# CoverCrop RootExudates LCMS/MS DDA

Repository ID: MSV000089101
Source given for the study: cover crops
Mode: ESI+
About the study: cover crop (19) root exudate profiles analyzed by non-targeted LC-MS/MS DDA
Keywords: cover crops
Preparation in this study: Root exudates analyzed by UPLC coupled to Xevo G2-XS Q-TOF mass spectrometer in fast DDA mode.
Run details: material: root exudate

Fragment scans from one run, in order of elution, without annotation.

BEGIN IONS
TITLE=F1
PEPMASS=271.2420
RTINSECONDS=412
95.0859 7
183.1747 7
240.2327 100
241.2352 12
254.2500 6
END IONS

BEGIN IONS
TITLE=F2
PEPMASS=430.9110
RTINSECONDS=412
149.0233 100
150.0284 4
189.0547 18
207.0654 88
208.0693 7
265.1073 19
297.0399 36
355.0810 16
END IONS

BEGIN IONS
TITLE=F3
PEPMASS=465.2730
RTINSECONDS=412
137.1024 9
167.0354 10
180.1091 8
189.1456 8
213.2108 14
228.1637 8
280.9826 7
282.2455 100
283.2436 21
309.1603 13
363.2508 8
405.2125 8
407.2370 8
465.2697 17
END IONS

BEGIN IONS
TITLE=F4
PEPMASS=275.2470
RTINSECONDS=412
70.0643 18
71.0672 29
88.0743 36
88.0793 62
102.0912 37
103.0936 28
106.0881 45
106.0953 29
149.0245 18
200.1559 15
204.9827 38
231.2583 24
257.2625 100
257.2742 83
END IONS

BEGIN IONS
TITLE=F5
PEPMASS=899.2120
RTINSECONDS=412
352.9935 1
411.0384 1
469.0818 14
470.0851 2
841.1774 1
881.1951 1
882.2115 1
899.2072 100
END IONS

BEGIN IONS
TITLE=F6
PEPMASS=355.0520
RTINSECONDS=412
149.0243 61
189.0522 5
297.0398 100
298.0446 14
END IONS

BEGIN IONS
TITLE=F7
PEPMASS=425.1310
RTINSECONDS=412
99.0439 7
219.0988 8
247.0600 100
248.0629 8
END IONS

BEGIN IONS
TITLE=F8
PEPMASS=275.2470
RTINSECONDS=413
70.0676 21
88.0776 66
88.0839 20
89.0775 18
91.0584 9
102.0917 17
103.0962 12
106.0863 36
107.0922 15
149.0240 14
204.9789 17
257.2682 100
257.2870 14
258.2712 14
END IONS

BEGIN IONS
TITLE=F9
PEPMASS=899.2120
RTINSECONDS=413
411.0454 1
469.0824 15
470.0870 2
899.2073 100
END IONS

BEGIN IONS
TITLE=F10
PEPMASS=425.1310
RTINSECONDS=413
99.0438 4
219.0987 7
247.0594 100
END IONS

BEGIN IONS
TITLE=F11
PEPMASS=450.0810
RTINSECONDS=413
121.0313 8
149.0239 100
188.9848 6
204.9775 8
204.9888 9
207.0664 67
208.0681 7
297.0383 15
352.9970 96
354.0017 11
355.0817 8
393.0271 10
411.0402 35
413.1234 6
END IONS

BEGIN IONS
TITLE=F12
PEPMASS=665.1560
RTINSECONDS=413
149.0241 18
207.0651 44
207.0737 15
265.1098 27
266.1149 4
353.0000 4
355.0819 17
413.1256 21
450.1057 9
469.0810 100
470.0829 13
617.0994 6
END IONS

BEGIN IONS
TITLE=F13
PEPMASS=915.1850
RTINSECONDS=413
413.1191 15
413.1378 6
414.1325 5
427.0132 12
484.0625 4
485.0520 100
486.0643 6
487.0581 9
839.1241 27
840.1336 7
897.1710 52
898.1721 20
END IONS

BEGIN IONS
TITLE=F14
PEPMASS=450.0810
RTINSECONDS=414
121.0299 8
149.0238 98
150.0282 5
189.0540 7
204.9810 21
207.0673 71
208.0767 8
265.1076 9
297.0412 18
352.9978 100
354.0077 9
355.0821 5
411.0398 35
412.0389 5
END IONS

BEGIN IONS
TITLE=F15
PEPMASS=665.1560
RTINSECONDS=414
149.0219 20
149.0302 12
207.0679 53
265.1062 24
265.1172 6
355.0791 15
355.0927 8
413.1266 29
414.1285 6
450.1087 18
469.0812 100
470.0859 24
617.0778 5
617.0993 11
END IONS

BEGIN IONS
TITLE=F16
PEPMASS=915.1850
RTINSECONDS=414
207.0664 4
265.1050 6
413.1247 27
427.0097 17
427.0330 6
485.0546 100
486.0599 14
487.0582 13
839.1252 30
840.1301 6
897.1688 72
898.1773 26
915.1813 39
END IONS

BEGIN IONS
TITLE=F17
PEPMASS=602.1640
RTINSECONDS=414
149.0238 42
207.0675 100
247.0533 14
265.1080 36
275.0833 38
349.1006 11
355.0848 14
387.1180 29
411.0354 14
413.1242 12
469.0856 57
507.1507 10
509.1337 32
567.1874 11
END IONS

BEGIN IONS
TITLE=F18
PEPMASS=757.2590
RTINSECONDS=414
327.1417 88
328.1458 7
453.1139 100
454.1199 18
END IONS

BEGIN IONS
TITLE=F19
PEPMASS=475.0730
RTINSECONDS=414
114.0912 12
171.0112 14
180.0002 12
207.0662 17
212.0099 70
229.0469 67
240.0387 61
251.0291 17
265.1013 11
265.1184 21
268.0739 25
269.0475 11
411.1609 11
417.0586 100
END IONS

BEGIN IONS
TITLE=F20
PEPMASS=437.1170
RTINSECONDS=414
72.0831 21
111.0476 21
149.0233 100
155.0325 64
189.1017 20
207.0676 91
213.0695 20
214.0772 20
231.0929 17
265.1080 21
283.0432 17
355.2334 19
379.0992 68
437.1143 20
END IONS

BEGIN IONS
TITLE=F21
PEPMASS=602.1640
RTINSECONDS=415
149.0242 57
149.0336 20
207.0654 100
246.0673 24
247.0511 21
247.0643 22
265.1115 57
275.0836 75
355.0808 23
387.1174 40
387.1373 16
469.0739 52
469.0941 55
509.1348 35
END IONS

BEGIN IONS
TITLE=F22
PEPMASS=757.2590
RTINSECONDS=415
327.1415 81
328.1447 7
453.1137 100
454.1179 16
757.2599 4
END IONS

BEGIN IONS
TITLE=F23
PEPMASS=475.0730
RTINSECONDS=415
114.0914 13
179.9973 26
181.9969 15
189.0050 25
212.0073 94
217.0352 19
229.0519 41
240.0400 100
251.0319 13
268.0774 43
296.1024 35
417.0559 75
418.0653 16
423.0226 12
END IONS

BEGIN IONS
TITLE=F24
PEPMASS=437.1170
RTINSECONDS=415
105.0385 20
111.0407 14
149.0262 88
155.0331 53
168.1370 13
177.1272 13
181.1328 13
207.0630 62
213.0742 26
213.0835 22
265.1098 17
379.1053 100
380.1086 36
419.2348 12
END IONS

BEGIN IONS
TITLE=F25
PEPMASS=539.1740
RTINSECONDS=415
149.0243 67
207.0667 89
208.0712 16
212.0070 54
217.0348 14
240.0393 95
247.0541 20
265.1084 32
268.0702 100
275.0856 36
296.0925 21
296.1047 47
324.1286 19
509.1399 28
END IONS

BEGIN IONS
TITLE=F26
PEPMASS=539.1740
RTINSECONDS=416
149.0244 52
189.0047 22
207.0657 100
212.0060 46
240.0392 83
246.0670 21
247.0554 27
265.1088 50
268.0697 94
275.0835 38
296.1013 61
324.1303 21
343.1082 21
509.1282 21
END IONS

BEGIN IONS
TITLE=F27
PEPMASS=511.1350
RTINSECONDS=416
149.0248 28
207.0666 100
208.0696 12
229.0498 5
247.0614 21
265.1087 72
266.1137 11
287.0847 12
287.1020 9
305.0995 24
363.1466 20
453.1176 35
END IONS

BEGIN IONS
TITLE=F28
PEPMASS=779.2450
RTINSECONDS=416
349.1251 100
350.1323 12
475.1008 80
476.1026 13
779.2438 6
END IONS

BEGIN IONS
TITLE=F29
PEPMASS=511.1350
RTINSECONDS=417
149.0250 32
207.0613 73
207.0724 79
208.0693 10
247.0631 13
265.1090 100
266.1099 7
287.0828 10
287.0912 23
305.0992 32
305.1111 13
363.1429 18
425.2277 11
453.1233 31
END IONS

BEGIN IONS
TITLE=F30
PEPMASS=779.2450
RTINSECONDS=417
349.1274 96
350.1201 8
475.0995 100
476.0943 10
476.1056 23
743.0994 5
764.2800 6
779.2384 5
END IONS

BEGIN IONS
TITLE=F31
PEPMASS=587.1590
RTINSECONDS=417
149.0202 25
150.0289 16
157.0528 76
189.0579 20
207.0638 100
355.0829 91
356.0866 33
356.2611 16
357.1080 14
413.1206 42
413.1374 45
414.1242 30
471.1590 24
542.1777 14
END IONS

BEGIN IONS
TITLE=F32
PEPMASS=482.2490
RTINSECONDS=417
114.0925 26
159.1185 14
198.1510 16
207.0668 23
280.2152 14
323.1879 23
341.7938 19
355.0157 16
375.3141 26
378.3367 14
383.1093 21
383.1977 39
422.2557 45
482.2546 100
END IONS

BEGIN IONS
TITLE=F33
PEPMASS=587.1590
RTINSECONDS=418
149.0262 52
157.0464 22
157.0544 12
189.0529 9
207.0668 100
247.0966 21
276.7345 10
339.0885 18
355.0779 45
355.0975 14
395.1153 9
413.1230 91
414.1180 11
483.1361 9
END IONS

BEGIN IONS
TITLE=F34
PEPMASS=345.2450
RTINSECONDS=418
124.0904 10
133.1023 12
148.0869 11
173.0966 11
204.1402 19
216.9781 10
218.1240 21
223.1063 10
226.2149 100
226.2272 83
227.2240 29
245.1069 11
264.1133 13
327.2017 11
END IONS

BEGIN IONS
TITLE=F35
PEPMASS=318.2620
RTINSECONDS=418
88.0749 11
97.0634 4
102.0875 6
102.0975 5
150.1142 5
170.0643 5
241.1732 9
255.1125 5
256.2651 100
257.2748 8
258.1945 6
261.1313 5
300.2635 12
300.2782 7
END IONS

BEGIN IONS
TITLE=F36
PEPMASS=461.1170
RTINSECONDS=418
91.0530 20
114.0935 22
117.1005 15
121.0663 18
165.0972 14
189.0576 32
207.0657 14
230.0467 14
247.0978 100
248.0929 18
248.1106 16
304.1627 15
390.1808 22
443.3212 15
END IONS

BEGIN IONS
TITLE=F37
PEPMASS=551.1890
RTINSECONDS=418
149.0251 13
207.0668 21
229.0487 100
469.0794 4
END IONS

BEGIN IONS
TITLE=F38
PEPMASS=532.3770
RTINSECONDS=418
98.9886 74
114.0893 68
158.0756 55
163.0470 78
229.0551 100
264.1115 65
306.2043 56
339.2646 76
422.2170 52
451.2826 52
459.8611 72
460.8726 84
475.1148 53
484.4295 65
END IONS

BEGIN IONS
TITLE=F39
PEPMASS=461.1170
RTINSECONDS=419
121.0673 68
149.0234 58
189.0518 44
207.0726 50
229.0450 33
229.0593 42
229.1883 100
247.0905 73
247.1048 64
269.0958 34
285.2623 55
319.2056 39
346.1547 47
433.0315 35
END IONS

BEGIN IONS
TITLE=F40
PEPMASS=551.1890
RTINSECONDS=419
171.0070 5
207.0666 27
229.0483 100
230.0545 9
323.1532 7
END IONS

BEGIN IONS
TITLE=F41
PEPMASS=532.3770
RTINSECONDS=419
114.0877 66
135.0870 44
207.0600 85
210.1484 65
276.2175 49
287.0647 55
324.7548 45
347.2957 100
347.3145 68
391.2700 49
432.8304 81
459.8665 46
497.2627 48
515.2491 63
END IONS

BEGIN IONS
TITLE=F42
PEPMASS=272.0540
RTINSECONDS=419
98.0604 6
115.0549 45
116.0568 8
117.0676 5
135.0465 62
143.0492 55
159.0456 10
171.0403 23
171.0499 22
173.0617 8
201.0547 100
229.1803 8
231.2055 11
231.2167 5
END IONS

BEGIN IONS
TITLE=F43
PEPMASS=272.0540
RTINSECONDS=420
115.0549 68
135.0453 71
143.0508 40
159.0403 7
159.0495 9
171.0457 26
172.0479 4
173.0623 12
201.0554 100
202.0611 21
228.1749 4
242.1930 5
END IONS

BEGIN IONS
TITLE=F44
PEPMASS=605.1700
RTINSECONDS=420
149.0260 15
189.0595 4
207.0656 80
208.0680 8
233.0814 4
247.1026 5
265.1079 61
266.1195 5
355.0855 34
356.0916 9
381.1130 5
413.1234 100
414.1220 16
END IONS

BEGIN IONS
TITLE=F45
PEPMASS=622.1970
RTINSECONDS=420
207.0662 51
265.1086 58
266.1139 5
355.0854 16
381.1241 5
413.1246 100
414.1293 16
541.1693 5
587.1674 5
587.1840 14
END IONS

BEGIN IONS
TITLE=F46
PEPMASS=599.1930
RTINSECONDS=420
149.0198 14
149.0292 16
207.0614 21
207.0701 18
229.0507 13
265.1034 62
265.1125 31
411.3302 11
448.3508 9
457.8646 11
465.3864 12
479.1547 100
529.6547 17
535.9375 9
END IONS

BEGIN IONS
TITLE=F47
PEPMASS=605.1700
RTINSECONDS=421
149.0245 20
157.0499 5
189.0518 4
207.0670 60
247.0943 6
265.1067 52
266.1100 7
355.0829 30
356.0839 8
413.1226 100
414.1172 6
414.1317 19
END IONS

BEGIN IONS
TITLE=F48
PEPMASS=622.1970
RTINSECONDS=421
149.0226 6
207.0637 38
207.0744 19
215.0946 4
265.1096 72
266.1197 10
355.0801 13
381.1158 4
413.1222 100
414.1316 17
587.1686 10
587.1859 12
588.1825 5
END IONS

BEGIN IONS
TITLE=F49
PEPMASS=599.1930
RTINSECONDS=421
179.0358 18
215.0496 22
229.0521 21
239.1734 18
265.1060 94
265.1162 33
301.0024 21
367.1317 13
375.1080 12
470.8812 14
479.1529 100
480.1702 23
538.3942 14
581.3945 13
END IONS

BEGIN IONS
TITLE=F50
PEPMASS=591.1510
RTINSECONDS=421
179.0339 89
264.1140 37
291.1532 34
293.1049 24
325.0479 34
347.1042 22
363.1116 53
385.0869 100
402.2586 21
435.1371 45
531.2900 26
547.2872 22
551.1115 26
569.3445 24
END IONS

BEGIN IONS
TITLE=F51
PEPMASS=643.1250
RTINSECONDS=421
104.1100 54
266.1180 69
306.1313 39
321.1632 61
411.0572 38
429.0616 38
469.0678 37
469.0901 100
470.0724 41
562.0952 36
567.0988 60
584.2600 38
615.3140 50
621.2909 50
END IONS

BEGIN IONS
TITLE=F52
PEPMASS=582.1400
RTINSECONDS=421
109.1027 20
207.0714 42
229.0502 68
265.1071 40
359.1063 29
403.3488 17
423.1792 17
447.9354 20
494.1957 20
494.3431 21
541.1382 61
549.3956 19
573.3237 22
582.1483 100
END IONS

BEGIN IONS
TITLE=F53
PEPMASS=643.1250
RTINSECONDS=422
276.1502 20
353.0156 30
354.0210 22
453.3372 22
469.0945 100
470.0962 22
487.8966 21
526.2433 30
554.2463 23
568.0966 20
577.0703 22
626.3969 38
630.8807 56
634.4446 26
END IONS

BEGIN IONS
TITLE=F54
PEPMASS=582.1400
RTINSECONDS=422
183.0729 33
207.0405 43
231.1038 50
265.1040 100
347.1776 32
397.3202 56
402.2234 54
407.1641 34
409.1930 52
483.3116 37
487.8374 47
500.2285 34
541.1266 66
582.1455 30
END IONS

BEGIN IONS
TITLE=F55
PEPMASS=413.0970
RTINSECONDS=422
123.0815 6
149.0245 81
150.0324 9
189.0561 74
190.0646 9
207.0646 29
230.2031 6
281.0450 9
297.0414 100
298.0457 13
349.2554 6
355.0762 21
355.0912 19
356.0902 10
END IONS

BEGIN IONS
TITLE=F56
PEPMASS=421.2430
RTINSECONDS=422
149.0229 17
184.0650 100
185.0685 7
189.0573 10
207.0674 18
207.0788 9
238.2232 18
274.1491 11
321.2567 18
375.2102 9
403.3213 26
403.3425 12
404.3340 8
421.2413 18
END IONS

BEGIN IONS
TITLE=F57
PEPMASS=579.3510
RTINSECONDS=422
71.0151 58
107.0501 56
216.1482 50
239.1097 38
247.1019 52
256.2183 60
265.1250 93
279.1348 56
335.1662 41
343.0787 62
355.1615 42
415.8318 59
439.2909 100
542.8760 40
END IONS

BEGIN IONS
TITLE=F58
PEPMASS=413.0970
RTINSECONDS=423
149.0231 67
150.0301 5
189.0553 41
190.0590 7
207.0651 12
247.1013 5
297.0397 100
355.0825 21
END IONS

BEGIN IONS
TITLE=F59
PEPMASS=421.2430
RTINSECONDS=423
139.0764 5
149.0366 6
184.0621 53
184.0730 19
189.0561 5
207.0664 8
238.2120 14
238.2212 5
240.2345 100
247.0948 5
277.0720 4
403.3312 16
403.3497 8
END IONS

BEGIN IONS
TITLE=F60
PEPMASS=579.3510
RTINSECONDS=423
89.0724 60
131.0813 77
266.1190 51
280.1451 82
286.0909 69
315.0995 55
363.1480 54
379.7087 62
382.1932 71
407.1527 52
432.2141 71
467.3902 100
539.1485 67
562.3212 52
END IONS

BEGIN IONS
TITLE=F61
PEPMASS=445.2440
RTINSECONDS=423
206.0461 65
240.2326 100
241.2360 14
307.2722 19
END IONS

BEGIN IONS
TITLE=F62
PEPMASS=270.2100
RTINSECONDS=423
74.0608 16
84.0449 7
91.0620 9
100.1105 5
109.0984 5
116.0721 100
117.0710 6
133.0330 5
135.1163 11
183.1246 12
184.1109 11
222.1281 8
240.2336 6
255.2078 5
END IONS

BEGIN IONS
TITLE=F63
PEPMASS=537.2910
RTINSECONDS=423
166.0961 74
170.1324 41
240.2306 49
242.2477 96
248.2250 34
265.0976 35
309.1480 50
311.2428 39
315.9992 33
424.2691 70
463.2449 32
477.2982 100
497.1460 45
519.3604 33
END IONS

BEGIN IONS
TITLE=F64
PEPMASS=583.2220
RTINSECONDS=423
177.1075 51
240.2312 78
241.2298 69
275.1898 56
345.1438 62
360.2652 55
363.1626 95
409.1921 59
414.2830 57
414.2954 77
423.2089 59
442.2603 69
451.2767 100
558.2631 55
END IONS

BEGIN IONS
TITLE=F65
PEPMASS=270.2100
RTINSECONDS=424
74.0612 36
74.0653 12
83.0928 13
93.0705 10
110.1137 14
116.0663 36
116.0734 100
137.0186 11
169.1097 10
176.9552 14
213.1674 19
226.1716 11
240.2328 64
252.1742 10
END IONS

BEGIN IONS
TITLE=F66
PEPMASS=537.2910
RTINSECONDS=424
85.0437 13
149.0241 13
240.2312 16
325.2085 12
347.1242 19
405.9839 16
438.2690 25
439.2552 15
451.2671 13
461.2355 35
466.2638 12
474.1856 13
477.2920 33
537.2953 100
END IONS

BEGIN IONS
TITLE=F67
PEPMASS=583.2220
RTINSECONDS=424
94.0670 47
145.1109 77
202.0725 44
217.1743 58
231.1840 44
240.2269 49
261.0892 52
285.0975 41
345.1422 100
389.8112 59
424.8964 38
434.2816 49
442.2576 57
443.2686 84
END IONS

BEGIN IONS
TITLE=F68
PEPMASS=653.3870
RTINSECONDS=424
240.2323 100
241.2364 13
285.2906 7
442.2605 7
599.2344 23
600.2386 5
644.2918 12
END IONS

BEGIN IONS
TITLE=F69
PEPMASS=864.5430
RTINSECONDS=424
240.2328 17
241.2379 2
423.2887 7
599.2331 3
653.4017 42
653.9037 31
654.4052 14
654.9049 4
864.5421 100
END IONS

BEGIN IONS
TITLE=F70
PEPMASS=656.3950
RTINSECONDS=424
206.0459 16
240.2336 9
307.2726 5
445.2701 100
446.2740 18
END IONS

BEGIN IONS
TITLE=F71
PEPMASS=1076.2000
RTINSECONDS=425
240.2330 5
653.3998 7
653.9050 8
864.5403 44
865.0432 100
865.5443 69
866.0428 28
866.5477 9
END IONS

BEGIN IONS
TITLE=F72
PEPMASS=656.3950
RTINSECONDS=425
206.0463 18
240.2343 9
307.2728 6
445.2703 100
446.2734 18
447.2719 4
END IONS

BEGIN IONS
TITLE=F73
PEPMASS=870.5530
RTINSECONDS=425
206.0490 1
208.0422 1
240.2252 1
240.2375 3
423.2889 8
445.2708 10
446.2739 10
447.2695 10
448.2740 6
585.2493 1
660.8871 1
661.3957 1
845.5777 1
870.5529 100
END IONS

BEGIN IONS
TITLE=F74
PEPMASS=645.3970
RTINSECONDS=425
240.2329 100
241.2349 9
285.2944 6
423.2886 13
583.2574 36
584.2557 10
END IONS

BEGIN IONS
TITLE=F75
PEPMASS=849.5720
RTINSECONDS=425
240.2332 44
241.2348 24
242.2348 5
242.2433 4
423.2865 29
424.2859 16
424.3012 27
425.2919 81
426.2921 39
427.2875 14
427.3087 12
445.2769 8
827.5695 4
849.5720 100
END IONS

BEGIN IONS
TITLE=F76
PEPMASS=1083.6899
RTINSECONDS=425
423.2781 54
423.2933 100
424.2886 29
845.5512 33
845.5760 78
845.5997 20
846.5737 89
847.5696 33
872.5087 30
872.5359 71
873.0273 49
873.5258 69
873.5583 30
874.0397 80
END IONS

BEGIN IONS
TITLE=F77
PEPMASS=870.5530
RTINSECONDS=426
206.0475 2
240.2358 5
241.2381 1
423.2870 7
424.2876 1
445.2702 9
446.2786 9
447.2713 13
448.2700 6
448.2893 2
630.3127 1
631.3052 1
727.4348 1
870.5537 100
END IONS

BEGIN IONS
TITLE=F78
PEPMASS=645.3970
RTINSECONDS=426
207.0649 7
240.2328 100
241.2359 6
285.2942 6
423.2826 11
423.2945 6
434.2624 4
583.2587 22
584.2753 6
585.2607 12
628.3291 7
629.3141 7
END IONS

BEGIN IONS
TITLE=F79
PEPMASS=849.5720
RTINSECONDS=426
240.2293 41
240.2422 43
241.2380 50
365.2786 18
423.2907 23
424.2910 98
425.2924 63
426.2928 44
445.2629 18
445.2896 42
446.2737 20
796.5154 24
833.3641 19
849.5831 100
END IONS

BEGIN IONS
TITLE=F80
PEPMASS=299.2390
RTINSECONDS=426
56.0489 44
58.0640 100
58.0705 42
72.0827 93
107.0902 32
135.0973 27
136.0935 24
170.1606 24
176.9610 24
217.1660 19
217.1738 46
225.2506 30
240.2332 21
272.1425 35
END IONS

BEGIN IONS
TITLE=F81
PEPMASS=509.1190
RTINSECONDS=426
149.0245 29
189.0537 4
205.0536 25
207.0654 40
263.0914 57
264.0915 4
265.1074 100
266.1143 13
285.0744 7
END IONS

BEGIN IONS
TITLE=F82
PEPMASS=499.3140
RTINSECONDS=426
72.0819 26
114.0941 14
118.0939 18
121.1022 16
219.1727 26
237.1891 15
308.2557 24
315.0891 16
336.2528 100
354.2629 21
407.3246 30
435.1846 16
435.3227 17
456.1825 15
END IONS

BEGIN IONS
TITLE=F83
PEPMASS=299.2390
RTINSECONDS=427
58.0642 100
81.0692 18
135.0895 36
142.1636 46
154.0208 29
156.0317 18
159.1257 25
199.0776 21
241.1210 27
241.1348 21
255.1300 20
258.1617 18
277.0451 23
299.2434 52
END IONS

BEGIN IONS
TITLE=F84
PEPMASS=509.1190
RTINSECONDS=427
149.0223 25
149.0320 9
189.0536 4
205.0495 15
207.0640 27
207.0751 7
245.0448 7
263.0915 47
265.1080 100
266.1063 4
285.0790 5
451.1122 4
END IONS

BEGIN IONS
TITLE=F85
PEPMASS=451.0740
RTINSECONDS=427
149.0232 54
149.0325 7
171.0037 9
185.0610 11
205.0523 9
207.0654 100
229.0468 96
230.0498 15
263.0967 35
264.1164 7
335.2056 7
353.2023 9
392.2367 24
434.2646 9
END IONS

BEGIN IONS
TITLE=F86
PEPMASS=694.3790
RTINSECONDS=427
285.1551 34
319.1428 34
428.7133 39
466.2143 51
505.2816 40
538.7554 38
541.8113 39
597.2910 36
607.8311 100
633.3320 39
649.3479 39
665.2596 37
673.0031 36
678.3438 60
END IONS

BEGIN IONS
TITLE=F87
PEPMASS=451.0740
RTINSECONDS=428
149.0220 78
171.0050 60
205.0502 21
207.0624 100
207.0813 17
229.0418 92
229.0536 78
232.0840 18
263.0888 25
332.0879 21
353.2029 33
392.2448 40
411.1725 18
434.2566 15
END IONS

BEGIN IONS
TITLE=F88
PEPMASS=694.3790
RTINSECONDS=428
282.2615 67
287.1435 100
304.1711 59
307.1507 53
316.2792 55
339.1861 59
453.3583 53
468.2249 53
489.2134 56
512.2866 58
572.2151 55
636.2114 73
644.2369 74
654.9690 55
END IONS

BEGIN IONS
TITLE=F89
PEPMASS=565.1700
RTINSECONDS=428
114.0928 12
150.0622 13
210.1503 40
293.1757 45
340.1592 11
386.3639 17
413.1324 16
457.1315 100
457.1519 24
483.1784 12
491.2298 14
543.2692 12
547.3141 14
548.3311 24
END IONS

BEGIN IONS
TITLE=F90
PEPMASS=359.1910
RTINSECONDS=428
97.0567 20
98.0279 20
105.0315 26
105.0392 49
163.0728 100
163.0842 36
175.1135 26
195.1053 21
203.0287 18
211.1195 22
220.1364 17
315.2294 60
319.1902 17
359.1868 32
END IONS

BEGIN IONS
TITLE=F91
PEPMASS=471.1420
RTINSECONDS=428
121.0302 6
149.0228 52
149.0305 18
189.0454 8
189.0583 22
207.0644 100
208.0713 14
247.0962 5
265.1065 87
265.1220 31
266.1122 13
355.0758 10
355.0866 5
431.1989 7
END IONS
